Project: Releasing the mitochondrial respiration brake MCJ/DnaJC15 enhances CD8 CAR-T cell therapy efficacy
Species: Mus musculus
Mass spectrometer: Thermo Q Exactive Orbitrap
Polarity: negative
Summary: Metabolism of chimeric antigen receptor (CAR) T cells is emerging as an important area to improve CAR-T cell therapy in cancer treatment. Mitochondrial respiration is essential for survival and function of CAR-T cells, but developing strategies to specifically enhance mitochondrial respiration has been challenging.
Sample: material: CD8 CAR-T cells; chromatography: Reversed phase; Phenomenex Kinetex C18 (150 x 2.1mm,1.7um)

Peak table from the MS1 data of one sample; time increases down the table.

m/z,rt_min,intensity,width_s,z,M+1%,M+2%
708.446,2.00,2.1e5,12,-,-,-
720.410,2.01,2.2e5,9,-,-,-
375.257,2.01,1.5e5,8,-,-,-
413.218,2.01,1.5e5,9,-,-,-
665.386,2.01,7.6e4,2,-,-,-
357.192,2.01,3.4e5,15,-,-,-
343.176,2.01,2.9e5,14,-,-,-
165.056,2.01,2.5e5,4,-,-,-
708.410,2.01,1.9e5,13,-,-,-
215.129,2.01,1.9e5,4,-,-,-
269.070,2.01,1.8e5,8,-,-,-
564.331,2.01,1.7e5,12,-,-,-
457.244,2.01,1.3e5,14,-,-,-
531.281,2.01,8.6e4,4,-,-,-
373.187,2.02,4.6e5,11,-,-,-
445.372,2.02,3.6e5,7,1,24,-
803.564,2.02,1.6e5,14,-,-,-
489.279,2.02,1.2e5,2,-,-,-
141.092,2.02,1.1e5,5,-,-,-
599.307,2.02,9.1e4,3,-,-,-
695.433,2.02,9.1e4,2,-,-,-
366.222,2.02,5.2e5,3,-,-,-
439.274,2.02,4.3e5,2,1,29,-
221.155,2.02,3.4e5,3,-,-,-
578.347,2.02,2.0e5,14,-,-,-
808.513,2.02,1.3e5,11,-,-,-
404.201,2.02,9.2e4,4,-,-,-
536.299,2.02,7.3e4,2,-,-,-
236.105,2.02,4.1e5,3,-,-,-
461.240,2.02,3.1e5,10,-,-,-
483.300,2.02,2.7e5,2,-,-,-
713.375,2.02,2.6e5,3,-,-,-
356.171,2.02,2.6e5,3,-,-,-
329.153,2.02,2.6e5,3,-,-,-
639.371,2.02,2.5e5,11,-,-,-
573.328,2.02,1.2e5,4,-,-,-
297.244,2.02,1.2e5,4,-,-,-
220.147,2.02,1.0e5,2,-,-,-
667.402,2.02,9.4e4,5,-,-,-
452.278,2.02,8.9e4,7,-,-,-
447.172,2.02,8.9e4,4,-,-,-
415.234,2.03,3.5e5,8,-,-,-
653.387,2.03,2.6e5,13,-,-,-
747.566,2.03,2.4e5,12,-,-,-
858.550,2.03,2.3e5,14,-,-,-
905.559,2.03,1.5e5,14,-,-,-
900.561,2.03,1.4e5,10,-,-,-
571.352,2.03,1.2e5,1,-,-,-
842.591,2.03,1.2e5,14,-,-,-
517.266,2.03,1.2e5,6,-,-,-
533.261,2.03,1.1e5,4,-,-,-
918.571,2.03,1.0e5,9,-,-,-
430.181,2.03,9.9e4,2,-,-,-
403.270,2.03,8.9e4,3,-,-,-
486.380,2.03,8.6e4,1,-,-,-
615.339,2.03,6.7e4,2,-,-,-
624.352,2.03,2.4e5,15,-,-,-
480.310,2.03,1.2e5,10,-,-,-
126.996,2.03,9.2e4,2,-,-,-
773.433,2.03,8.8e4,4,-,-,-
856.510,2.03,7.4e4,1,-,-,-
269.176,2.04,4.7e5,4,-,-,-
235.170,2.04,3.0e5,4,-,-,-
865.564,2.04,2.5e5,18,-,-,-
762.585,2.04,1.9e5,13,-,-,-
475.255,2.04,1.7e5,5,-,-,-
399.239,2.04,1.6e5,14,-,-,-
870.550,2.04,1.3e5,17,-,-,-
422.258,2.04,9.2e4,2,-,-,-
303.145,2.04,8.5e4,3,-,-,-
287.186,2.04,4.3e5,4,1,19,-
291.160,2.04,4.3e5,4,-,-,-
325.202,2.04,2.2e5,12,-,-,-
407.192,2.04,2.2e5,3,-,-,-
450.235,2.04,1.8e5,3,-,-,-
313.202,2.04,1.8e5,5,-,-,-
443.229,2.04,1.4e5,14,-,-,-
748.569,2.04,1.4e5,11,-,-,-
147.959,2.04,1.0e5,4,-,-,-
429.180,2.05,4.3e5,17,-,-,-
758.498,2.05,1.5e5,11,-,-,-
343.249,2.05,1.2e5,5,-,-,-
312.172,2.05,1.1e5,2,-,-,-
818.592,2.05,3.1e5,12,-,-,-
387.286,2.05,2.2e5,3,-,-,-
818.535,2.05,2.0e5,9,-,-,-
473.275,2.05,1.6e5,5,-,-,-
813.546,2.05,1.6e5,12,-,-,-
155.108,2.05,1.5e5,6,-,-,-
489.270,2.05,1.3e5,17,-,-,-
447.260,2.05,1.1e5,4,-,-,-
199.098,2.05,1.0e5,2,-,-,-
856.535,2.05,8.8e4,4,-,-,-
401.302,2.06,4.3e5,4,1,32,-
419.229,2.06,3.0e5,9,-,-,-
804.577,2.06,2.3e5,11,-,-,-
285.271,2.06,2.0e5,12,-,-,-
784.513,2.06,1.5e5,14,-,-,-
573.365,2.06,1.2e5,3,-,-,-
887.552,2.06,1.0e5,1,-,-,-
389.237,2.06,9.8e4,11,-,-,-
97.029,2.06,9.8e4,4,-,-,-
493.266,2.06,9.4e4,2,-,-,-
165.092,2.06,8.2e4,2,-,-,-
781.522,2.06,7.9e4,2,-,-,-
343.213,2.06,6.0e5,4,1,21,-
890.575,2.06,9.6e4,5,-,-,-
187.098,2.06,3.9e5,3,-,-,-
327.218,2.06,3.1e5,10,-,-,-
295.155,2.06,2.4e5,4,-,-,-
297.047,2.06,2.3e5,7,-,-,-
461.276,2.06,1.6e5,10,-,-,-
215.051,2.06,1.5e5,5,-,-,-
897.569,2.06,1.5e5,14,-,-,-
704.414,2.06,1.1e5,5,-,-,-
383.244,2.06,1.0e5,10,-,-,-
880.556,2.06,1.0e5,5,-,-,-
884.529,2.06,9.7e4,6,-,-,-
828.576,2.06,9.5e4,3,-,-,-
90.059,2.06,8.0e4,6,-,-,-
153.092,2.07,5.5e5,4,-,-,-
760.513,2.07,4.2e5,11,1,48,-
166.051,2.07,3.9e5,3,-,-,-
209.118,2.07,3.2e5,11,-,-,-
817.580,2.07,2.5e5,15,-,-,-
454.274,2.07,2.5e5,18,-,-,-
421.263,2.07,1.9e5,5,-,-,-
361.223,2.07,1.9e5,5,-,-,-
915.580,2.07,1.2e5,3,-,-,-
167.108,2.07,1.2e5,6,-,-,-
461.182,2.07,1.1e5,3,-,-,-
327.254,2.07,1.1e5,3,-,-,-
571.312,2.07,1.0e5,3,-,-,-
742.539,2.07,9.9e4,10,-,-,-
165.041,2.07,8.4e4,2,-,-,-
427.234,2.07,7.2e4,2,-,-,-
864.561,2.07,5.8e5,12,-,-,-
850.545,2.07,3.4e5,15,1,55,-
389.292,2.07,3.2e5,2,-,-,-
383.175,2.07,2.8e5,16,-,-,-
403.252,2.07,2.7e5,13,-,-,-
873.569,2.07,2.2e5,12,-,-,-
888.561,2.07,2.0e5,14,-,-,-
375.277,2.07,1.8e5,3,-,-,-
273.207,2.07,1.4e5,4,-,-,-
371.244,2.07,1.2e5,3,-,-,-
385.223,2.07,1.2e5,16,-,-,-
355.212,2.07,1.1e5,7,-,-,-
309.207,2.07,1.0e5,4,-,-,-
519.281,2.07,9.5e4,2,-,-,-
73.029,2.07,8.0e4,3,-,-,-
357.123,2.08,4.8e5,16,-,-,-
329.270,2.08,2.0e5,9,-,-,-
698.513,2.08,1.8e5,16,-,-,-
846.550,2.08,1.7e5,11,-,-,-
748.527,2.08,1.4e5,12,-,-,-
375.239,2.08,1.2e5,8,-,-,-
87.045,2.08,9.6e4,3,-,-,-
92.837,2.08,9.5e4,7,-,-,-
303.181,2.08,8.9e4,6,-,-,-
255.197,2.08,8.2e4,1,-,-,-
779.506,2.08,7.5e4,1,-,-,-
614.563,2.08,2.6e5,10,-,-,-
896.566,2.08,2.4e5,12,-,-,-
311.117,2.08,2.1e5,11,-,-,-
281.176,2.08,1.5e5,5,-,-,-
830.592,2.08,1.3e5,15,-,-,-
401.255,2.08,1.1e5,16,-,-,-
289.087,2.08,8.2e4,2,-,-,-
216.169,2.08,8.1e4,3,-,-,-
837.549,2.09,4.1e5,10,-,-,-
872.566,2.09,3.7e5,12,-,-,-
812.538,2.09,3.4e5,11,-,-,-
802.560,2.09,3.4e5,13,-,-,-
904.556,2.09,3.2e5,12,-,-,-
473.403,2.09,2.0e5,3,-,-,-
722.513,2.09,2.0e5,14,-,-,-
92.726,2.09,1.8e5,11,-,-,-
859.554,2.09,1.7e5,7,-,-,-
179.071,2.09,1.6e5,3,-,-,-
435.278,2.09,1.6e5,12,-,-,-
754.503,2.09,1.6e5,11,-,-,-
932.587,2.09,1.6e5,13,1,53,-
891.543,2.09,1.1e5,7,-,-,-
868.535,2.09,1.0e5,6,-,-,-
297.244,2.09,1.0e5,2,-,-,-
447.167,2.09,1.0e5,2,-,-,-
235.137,2.09,8.7e4,2,-,-,-
870.514,2.09,8.5e4,2,-,-,-
886.552,2.09,3.2e5,9,-,-,-
224.028,2.09,3.1e5,5,-,-,-
635.471,2.09,2.1e5,4,-,-,-
477.271,2.09,1.6e5,10,-,-,-
882.550,2.09,1.6e5,15,-,-,-
359.262,2.09,1.4e5,15,-,-,-
315.218,2.09,1.3e5,8,-,-,-
443.265,2.09,1.3e5,4,-,-,-
889.564,2.09,1.1e5,5,-,-,-
430.181,2.09,1.1e5,8,-,-,-
405.249,2.09,1.0e5,11,-,-,-
